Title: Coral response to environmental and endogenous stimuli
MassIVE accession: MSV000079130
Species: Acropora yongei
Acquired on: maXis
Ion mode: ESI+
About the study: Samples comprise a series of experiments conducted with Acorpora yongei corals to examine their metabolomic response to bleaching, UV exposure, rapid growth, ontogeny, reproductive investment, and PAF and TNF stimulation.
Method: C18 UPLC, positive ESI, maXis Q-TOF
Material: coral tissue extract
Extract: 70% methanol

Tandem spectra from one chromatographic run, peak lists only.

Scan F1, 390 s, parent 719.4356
pic 130.0814 intensité 10
pic 184.0702 intensité 7
pic 292.9221 intensité 7
pic 293.0550 intensité 7
pic 315.2609 intensité 7
pic 335.1809 intensité 8
pic 369.8798 intensité 8
pic 371.2157 intensité 100
pic 372.2239 intensité 32
pic 373.2263 intensité 14
pic 378.0811 intensité 8
pic 378.9174 intensité 7
pic 406.2553 intensité 7
pic 413.1151 intensité 6
pic 445.8732 intensité 8
pic 453.2533 intensité 7
pic 489.8107 intensité 7
pic 497.0962 intensité 7
pic 516.8292 intensité 7
pic 634.2296 intensité 8
pic 658.1829 intensité 7
pic 717.3724 intensité 8

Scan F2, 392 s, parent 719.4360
pic 158.9639 intensité 11
pic 166.0895 intensité 10
pic 170.1250 intensité 9
pic 184.0705 intensité 23
pic 260.9182 intensité 10
pic 302.2122 intensité 12
pic 330.9106 intensité 10
pic 331.2401 intensité 9
pic 351.8675 intensité 11
pic 352.8388 intensité 11
pic 371.2175 intensité 100
pic 372.2258 intensité 18
pic 379.9028 intensité 10
pic 388.2570 intensité 10
pic 396.2186 intensité 9
pic 397.2214 intensité 10
pic 447.2409 intensité 10
pic 452.8688 intensité 10
pic 455.3369 intensité 14
pic 515.3132 intensité 16
pic 515.3414 intensité 14
pic 716.3701 intensité 11

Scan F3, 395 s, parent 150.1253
pic 91.0547 intensité 4
pic 93.8837 intensité 2
pic 105.0558 intensité 2
pic 106.0660 intensité 3
pic 107.0718 intensité 3
pic 108.0825 intensité 3
pic 117.0732 intensité 3
pic 120.0811 intensité 18
pic 121.0850 intensité 4
pic 122.0979 intensité 3
pic 133.0925 intensité 2
pic 134.0965 intensité 58
pic 134.1606 intensité 2
pic 135.1040 intensité 100
pic 136.1064 intensité 15
pic 137.1080 intensité 2
pic 150.1268 intensité 14

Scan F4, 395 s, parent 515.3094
pic 136.0800 intensité 91
pic 150.1290 intensité 66
pic 164.9473 intensité 84
pic 174.9528 intensité 100
pic 175.9598 intensité 87
pic 184.0793 intensité 77
pic 202.0596 intensité 90
pic 252.1375 intensité 89
pic 255.0489 intensité 77
pic 259.0821 intensité 74
pic 261.1813 intensité 63
pic 285.1237 intensité 79
pic 287.9298 intensité 79
pic 293.0550 intensité 79
pic 312.9049 intensité 73
pic 335.2502 intensité 64
pic 353.2681 intensité 63
pic 356.1579 intensité 87
pic 371.2129 intensité 64
pic 372.2489 intensité 73
pic 377.2109 intensité 73
pic 414.0865 intensité 89

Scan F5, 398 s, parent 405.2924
pic 105.0741 intensité 16
pic 123.0784 intensité 13
pic 131.0812 intensité 20
pic 136.9286 intensité 13
pic 143.0837 intensité 16
pic 145.1021 intensité 21
pic 147.1157 intensité 15
pic 162.1477 intensité 16
pic 163.1146 intensité 13
pic 173.1371 intensité 16
pic 184.0684 intensité 13
pic 186.0616 intensité 14
pic 197.1365 intensité 18
pic 198.0681 intensité 13
pic 224.0656 intensité 14
pic 299.1333 intensité 14
pic 331.2502 intensité 13
pic 341.1788 intensité 100
pic 342.1805 intensité 19
pic 343.1806 intensité 21
pic 359.1899 intensité 51
pic 361.1916 intensité 25

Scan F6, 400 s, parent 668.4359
pic 184.0722 intensité 100
pic 185.0833 intensité 14
pic 197.0193 intensité 16
pic 226.9587 intensité 12
pic 244.9769 intensité 12
pic 259.9286 intensité 14
pic 294.0986 intensité 16
pic 305.2013 intensité 15
pic 331.2179 intensité 12
pic 341.1501 intensité 13
pic 349.1248 intensité 16
pic 351.1917 intensité 12
pic 352.9280 intensité 17
pic 398.8925 intensité 12
pic 401.2570 intensité 12
pic 448.1457 intensité 17
pic 515.3105 intensité 12
pic 521.7137 intensité 12
pic 571.1290 intensité 12
pic 618.4003 intensité 19
pic 618.5358 intensité 17
pic 619.4046 intensité 15

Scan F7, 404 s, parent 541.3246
pic 200.9550 intensité 60
pic 234.0163 intensité 53
pic 252.0922 intensité 81
pic 262.9274 intensité 63
pic 272.8947 intensité 48
pic 318.0835 intensité 58
pic 325.8969 intensité 57
pic 326.3569 intensité 48
pic 349.0316 intensité 67
pic 362.8898 intensité 55
pic 373.2479 intensité 100
pic 385.2017 intensité 54
pic 388.1816 intensité 54
pic 392.2268 intensité 65
pic 404.4962 intensité 49
pic 414.1999 intensité 51
pic 435.1471 intensité 59
pic 437.1670 intensité 55
pic 443.1669 intensité 57
pic 464.2119 intensité 46
pic 538.3122 intensité 66
pic 539.3054 intensité 54

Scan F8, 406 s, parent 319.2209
pic 91.0545 intensité 20
pic 93.0698 intensité 15
pic 99.0473 intensité 16
pic 105.0302 intensité 25
pic 105.0677 intensité 54
pic 106.0756 intensité 15
pic 107.0484 intensité 100
pic 116.0583 intensité 16
pic 117.0691 intensité 49
pic 119.0854 intensité 23
pic 121.0646 intensité 14
pic 123.0453 intensité 15
pic 123.0815 intensité 15
pic 127.0734 intensité 19
pic 128.0657 intensité 18
pic 129.0678 intensité 21
pic 131.0827 intensité 40
pic 133.0618 intensité 14
pic 133.1017 intensité 17
pic 143.0848 intensité 32
pic 147.0813 intensité 19
pic 161.0985 intensité 16

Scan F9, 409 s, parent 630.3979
pic 104.1087 intensité 16
pic 120.9857 intensité 11
pic 127.0765 intensité 14
pic 146.9795 intensité 37
pic 149.1821 intensité 12
pic 161.0600 intensité 14
pic 181.1239 intensité 11
pic 184.0709 intensité 20
pic 275.1020 intensité 14
pic 307.0573 intensité 12
pic 327.1774 intensité 13
pic 333.1403 intensité 13
pic 339.1900 intensité 13
pic 342.9647 intensité 13
pic 425.3560 intensité 20
pic 447.3467 intensité 61
pic 448.3446 intensité 27
pic 570.7201 intensité 13
pic 571.3354 intensité 100
pic 572.3403 intensité 44
pic 574.6492 intensité 12
pic 586.2281 intensité 12

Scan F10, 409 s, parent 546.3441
pic 104.1075 intensité 29
pic 105.1151 intensité 5
pic 110.0230 intensité 5
pic 120.9673 intensité 5
pic 124.0431 intensité 5
pic 146.9808 intensité 14
pic 164.0006 intensité 5
pic 184.0708 intensité 5
pic 189.9826 intensité 5
pic 207.9938 intensité 10
pic 266.2750 intensité 6
pic 341.3052 intensité 11
pic 342.3075 intensité 7
pic 381.3138 intensité 5
pic 443.2535 intensité 12
pic 444.2602 intensité 7
pic 461.2662 intensité 33
pic 462.2785 intensité 6
pic 477.2259 intensité 5
pic 487.2795 intensité 100
pic 488.2781 intensité 31
pic 546.3427 intensité 7

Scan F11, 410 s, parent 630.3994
pic 146.9808 intensité 9
pic 185.0744 intensité 10
pic 215.1334 intensité 9
pic 231.0002 intensité 9
pic 243.1365 intensité 10
pic 299.1234 intensité 9
pic 299.2990 intensité 10
pic 300.1982 intensité 13
pic 330.9102 intensité 13
pic 351.1769 intensité 9
pic 372.2263 intensité 10
pic 391.1953 intensité 9
pic 401.2412 intensité 11
pic 425.3479 intensité 11
pic 427.2545 intensité 9
pic 445.3360 intensité 11
pic 447.3466 intensité 32
pic 447.8787 intensité 11
pic 448.3445 intensité 17
pic 571.3374 intensité 100
pic 572.3375 intensité 33
pic 586.2476 intensité 15

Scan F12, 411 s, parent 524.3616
pic 97.1048 intensité 5
pic 104.1073 intensité 19
pic 106.0515 intensité 4
pic 124.9979 intensité 4
pic 125.1292 intensité 4
pic 133.0994 intensité 4
pic 151.1500 intensité 5
pic 155.0078 intensité 5
pic 166.0584 intensité 4
pic 173.0218 intensité 5
pic 173.0814 intensité 4
pic 175.0397 intensité 4
pic 184.0731 intensité 100
pic 185.0764 intensité 11
pic 193.0864 intensité 4
pic 216.9497 intensité 4
pic 258.1131 intensité 7
pic 341.3024 intensité 50
pic 342.3071 intensité 13
pic 354.2964 intensité 7
pic 506.3638 intensité 6
pic 506.4130 intensité 5

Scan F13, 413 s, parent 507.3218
pic 105.0700 intensité 10
pic 107.9660 intensité 12
pic 147.0119 intensité 9
pic 165.1262 intensité 10
pic 187.0150 intensité 10
pic 220.9298 intensité 17
pic 228.0602 intensité 6
pic 248.2080 intensité 9
pic 255.1728 intensité 13
pic 259.1108 intensité 8
pic 288.9234 intensité 7
pic 291.1468 intensité 7
pic 335.8990 intensité 7
pic 373.2381 intensité 7
pic 406.3394 intensité 9
pic 408.8988 intensité 7
pic 445.3396 intensité 8
pic 455.9391 intensité 10
pic 497.5443 intensité 7
pic 502.2207 intensité 7
pic 505.3206 intensité 10
pic 507.3264 intensité 100

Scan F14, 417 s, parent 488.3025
pic 91.0592 intensité 3
pic 120.9641 intensité 8
pic 145.1024 intensité 3
pic 145.9967 intensité 4
pic 176.9688 intensité 3
pic 176.9917 intensité 72
pic 177.9977 intensité 6
pic 195.0035 intensité 17
pic 224.9262 intensité 3
pic 295.3174 intensité 2
pic 318.8757 intensité 2
pic 362.2951 intensité 3
pic 365.2999 intensité 9
pic 396.2605 intensité 3
pic 427.2552 intensité 10
pic 428.2621 intensité 3
pic 445.2673 intensité 100
pic 446.2725 intensité 27
pic 446.3841 intensité 3
pic 447.2732 intensité 5
pic 461.2307 intensité 4
pic 480.2477 intensité 3

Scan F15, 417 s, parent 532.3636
pic 104.1087 intensité 29
pic 146.9860 intensité 5
pic 216.9821 intensité 5
pic 221.0228 intensité 5
pic 275.1680 intensité 4
pic 276.0700 intensité 5
pic 312.7010 intensité 5
pic 369.2029 intensité 4
pic 375.1722 intensité 4
pic 395.2228 intensité 5
pic 403.1768 intensité 4
pic 419.1848 intensité 4
pic 449.2333 intensité 3
pic 455.2749 intensité 5
pic 463.2737 intensité 4
pic 472.4294 intensité 4
pic 473.2997 intensité 100
pic 474.3049 intensité 21
pic 475.2984 intensité 9
pic 476.2914 intensité 3
pic 486.3026 intensité 4
pic 512.2746 intensité 3

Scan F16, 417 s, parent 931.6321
pic 198.0543 intensité 11
pic 294.9354 intensité 9
pic 307.2281 intensité 10
pic 416.8737 intensité 11
pic 423.2734 intensité 11
pic 466.0191 intensité 9
pic 466.3325 intensité 100
pic 467.3348 intensité 21
pic 468.3146 intensité 10
pic 470.1296 intensité 12
pic 499.8736 intensité 9
pic 532.8917 intensité 12
pic 547.3961 intensité 12
pic 620.3734 intensité 9
pic 732.2440 intensité 10
pic 776.2703 intensité 9
pic 785.1729 intensité 9
pic 787.7010 intensité 11
pic 791.2126 intensité 12
pic 824.1220 intensité 9
pic 865.5005 intensité 10
pic 913.5499 intensité 11

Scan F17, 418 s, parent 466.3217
pic 98.9884 intensité 2
pic 155.0079 intensité 4
pic 198.0519 intensité 2
pic 294.3141 intensité 100
pic 295.3172 intensité 19
pic 312.3245 intensité 28
pic 313.3271 intensité 5
pic 392.2907 intensité 10
pic 448.3130 intensité 3
pic 449.3136 intensité 2

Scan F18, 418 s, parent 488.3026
pic 104.1072 intensité 5
pic 120.9670 intensité 6
pic 136.9284 intensité 4
pic 142.9478 intensité 5
pic 145.9949 intensité 10
pic 155.0105 intensité 5
pic 164.0026 intensité 6
pic 174.1348 intensité 5
pic 176.9911 intensité 34
pic 178.9925 intensité 5
pic 195.0033 intensité 13
pic 235.0307 intensité 5
pic 265.2004 intensité 5
pic 310.0979 intensité 4
pic 365.2988 intensité 15
pic 427.2566 intensité 11
pic 428.2538 intensité 5
pic 445.2678 intensité 100
pic 446.2678 intensité 23
pic 447.2714 intensité 8
pic 448.2962 intensité 4
pic 486.1873 intensité 4

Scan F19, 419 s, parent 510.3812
pic 104.1072 intensité 100
pic 105.1100 intensité 17
pic 124.9368 intensité 5
pic 125.0000 intensité 9
pic 136.9495 intensité 5
pic 138.0346 intensité 5
pic 167.9812 intensité 6
pic 184.0721 intensité 29
pic 185.0714 intensité 5
pic 199.0383 intensité 6
pic 244.9267 intensité 6
pic 291.1602 intensité 5
pic 343.7090 intensité 5
pic 364.8712 intensité 6
pic 373.2284 intensité 5
pic 449.2384 intensité 11
pic 461.1765 intensité 5
pic 467.2501 intensité 9
pic 468.2379 intensité 5
pic 493.3977 intensité 7
pic 507.3436 intensité 8
pic 508.3357 intensité 5

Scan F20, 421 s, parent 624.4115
pic 123.0785 intensité 6
pic 126.0034 intensité 7
pic 184.0732 intensité 100
pic 185.0777 intensité 13
pic 204.9071 intensité 7
pic 210.1160 intensité 7
pic 224.1105 intensité 8
pic 238.0860 intensité 7
pic 285.0601 intensité 7
pic 295.1234 intensité 7
pic 347.2866 intensité 7
pic 355.2266 intensité 7
pic 366.8893 intensité 8
pic 392.2508 intensité 7
pic 420.8448 intensité 8
pic 445.3375 intensité 13
pic 517.8798 intensité 9
pic 569.3176 intensité 13
pic 569.3524 intensité 7
pic 606.4200 intensité 10
pic 607.4299 intensité 7
pic 624.4184 intensité 10

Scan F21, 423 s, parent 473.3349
pic 129.9862 intensité 78
pic 172.9895 intensité 71
pic 177.0943 intensité 100
pic 182.1029 intensité 78
pic 183.1060 intensité 66
pic 184.0740 intensité 68
pic 189.0976 intensité 77
pic 200.0675 intensité 83
pic 200.9524 intensité 89
pic 246.0684 intensité 86
pic 252.0703 intensité 81
pic 272.9114 intensité 68
pic 306.9178 intensité 69
pic 312.3035 intensité 78
pic 313.0425 intensité 69
pic 341.8820 intensité 86
pic 362.2345 intensité 83
pic 388.3467 intensité 94
pic 411.2448 intensité 83
pic 455.2103 intensité 69
pic 471.2148 intensité 77
pic 471.2580 intensité 75

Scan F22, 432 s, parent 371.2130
pic 103.0561 intensité 22
pic 107.0827 intensité 19
pic 109.0252 intensité 17
pic 127.0531 intensité 15
pic 129.0710 intensité 25
pic 131.0842 intensité 19
pic 134.0930 intensité 19
pic 134.9909 intensité 21
pic 145.1013 intensité 18
pic 149.0967 intensité 17
pic 155.0865 intensité 18
pic 188.1161 intensité 16
pic 200.1375 intensité 15
pic 222.1482 intensité 20
pic 229.0107 intensité 17
pic 245.1100 intensité 100
pic 245.2757 intensité 21
pic 246.1134 intensité 18
pic 259.0627 intensité 15
pic 315.1794 intensité 16
pic 325.3436 intensité 17
pic 331.2500 intensité 17

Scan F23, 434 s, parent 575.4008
pic 131.0889 intensité 61
pic 135.0813 intensité 58
pic 135.1137 intensité 100
pic 136.9194 intensité 62
pic 138.0277 intensité 74
pic 140.0293 intensité 51
pic 172.9580 intensité 81
pic 204.1443 intensité 55
pic 223.0600 intensité 44
pic 262.9221 intensité 43
pic 263.1276 intensité 56
pic 280.1354 intensité 43
pic 289.1503 intensité 65
pic 323.1007 intensité 51
pic 372.1531 intensité 52
pic 388.2955 intensité 55
pic 390.3099 intensité 50
pic 393.2643 intensité 83
pic 429.3670 intensité 45
pic 439.9803 intensité 45
pic 451.2136 intensité 51
pic 572.3851 intensité 49

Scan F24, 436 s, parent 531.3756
pic 123.0431 intensité 68
pic 176.9934 intensité 40
pic 177.0914 intensité 43
pic 224.0566 intensité 100
pic 226.9435 intensité 40
pic 227.0214 intensité 62
pic 237.1379 intensité 56
pic 255.1251 intensité 60
pic 262.9305 intensité 81
pic 312.8414 intensité 54
pic 313.1548 intensité 58
pic 325.1678 intensité 51
pic 343.1227 intensité 69
pic 347.2936 intensité 64
pic 400.2565 intensité 54
pic 409.2328 intensité 50
pic 428.3157 intensité 48
pic 493.3581 intensité 40
pic 496.1734 intensité 39
pic 517.2408 intensité 42
pic 518.4816 intensité 85
pic 529.3091 intensité 60

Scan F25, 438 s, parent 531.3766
pic 124.9979 intensité 10
pic 191.1170 intensité 9
pic 200.0449 intensité 10
pic 200.9595 intensité 9
pic 239.1681 intensité 10
pic 247.0964 intensité 7
pic 262.9275 intensité 7
pic 311.3018 intensité 8
pic 338.8674 intensité 9
pic 340.8743 intensité 6
pic 344.8837 intensité 10
pic 351.2475 intensité 7
pic 355.2122 intensité 10
pic 361.2464 intensité 10
pic 367.1941 intensité 6
pic 392.2428 intensité 7
pic 429.2639 intensité 7
pic 435.1763 intensité 7
pic 441.1667 intensité 9
pic 442.6895 intensité 7
pic 489.3749 intensité 10
pic 531.3840 intensité 100

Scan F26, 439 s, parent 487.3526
pic 111.1153 intensité 9
pic 119.0843 intensité 8
pic 129.9861 intensité 8
pic 132.0865 intensité 9
pic 137.1384 intensité 10
pic 175.0318 intensité 8
pic 277.0594 intensité 7
pic 301.9245 intensité 9
pic 326.2132 intensité 8
pic 353.2076 intensité 23
pic 367.1960 intensité 15
pic 368.1892 intensité 14
pic 385.2778 intensité 8
pic 403.2848 intensité 22
pic 417.2229 intensité 8
pic 422.7860 intensité 8
pic 428.2831 intensité 9
pic 443.2172 intensité 8
pic 445.2539 intensité 8
pic 471.3031 intensité 7
pic 472.3210 intensité 8
pic 487.3584 intensité 100

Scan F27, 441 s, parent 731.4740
pic 181.0836 intensité 17
pic 184.0720 intensité 37
pic 197.9673 intensité 16
pic 200.9493 intensité 17
pic 226.9515 intensité 16
pic 243.9467 intensité 14
pic 270.9846 intensité 14
pic 286.9479 intensité 13
pic 305.8968 intensité 18
pic 353.2065 intensité 100
pic 354.2081 intensité 13
pic 355.2195 intensité 15
pic 371.1707 intensité 15
pic 385.2386 intensité 13
pic 398.2471 intensité 13
pic 399.2245 intensité 22
pic 401.2660 intensité 20
pic 403.2840 intensité 92
pic 404.2782 intensité 19
pic 430.9228 intensité 13
pic 460.8477 intensité 14
pic 572.7705 intensité 15

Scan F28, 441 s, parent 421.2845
pic 107.0848 intensité 12
pic 111.0103 intensité 13
pic 129.9837 intensité 12
pic 147.0378 intensité 11
pic 149.1382 intensité 12
pic 150.1264 intensité 13
pic 165.0136 intensité 11
pic 184.0818 intensité 13
pic 229.0860 intensité 11
pic 261.1746 intensité 13
pic 271.1548 intensité 12
pic 281.1853 intensité 10
pic 321.3178 intensité 13
pic 325.1570 intensité 12
pic 331.1812 intensité 20
pic 332.1913 intensité 16
pic 375.2689 intensité 10
pic 380.3091 intensité 12
pic 385.2726 intensité 17
pic 403.2808 intensité 100
pic 404.2867 intensité 12
pic 405.2861 intensité 14

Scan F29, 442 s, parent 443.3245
pic 132.0864 intensité 57
pic 137.0194 intensité 55
pic 147.0408 intensité 74
pic 149.0943 intensité 58
pic 158.9645 intensité 65
pic 165.0622 intensité 91
pic 175.0948 intensité 91
pic 184.0692 intensité 100
pic 189.0699 intensité 60
pic 199.0775 intensité 69
pic 208.1902 intensité 58
pic 245.0482 intensité 58
pic 245.1105 intensité 57
pic 249.0395 intensité 59
pic 252.8952 intensité 56
pic 271.1155 intensité 60
pic 281.1019 intensité 72
pic 299.2536 intensité 66
pic 359.0404 intensité 56
pic 389.1779 intensité 73
pic 392.8614 intensité 65
pic 405.1967 intensité 89

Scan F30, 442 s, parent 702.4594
pic 158.9642 intensité 10
pic 184.0728 intensité 100
pic 185.0732 intensité 10
pic 186.0761 intensité 9
pic 195.0991 intensité 8
pic 216.9202 intensité 9
pic 226.9443 intensité 19
pic 262.9207 intensité 8
pic 290.9226 intensité 7
pic 294.9452 intensité 12
pic 333.2415 intensité 9
pic 347.8871 intensité 7
pic 353.1967 intensité 13
pic 354.2162 intensité 9
pic 362.9331 intensité 7
pic 368.3234 intensité 9
pic 379.2581 intensité 7
pic 402.3095 intensité 9
pic 406.2269 intensité 10
pic 407.8369 intensité 7
pic 519.3949 intensité 12
pic 702.4573 intensité 21
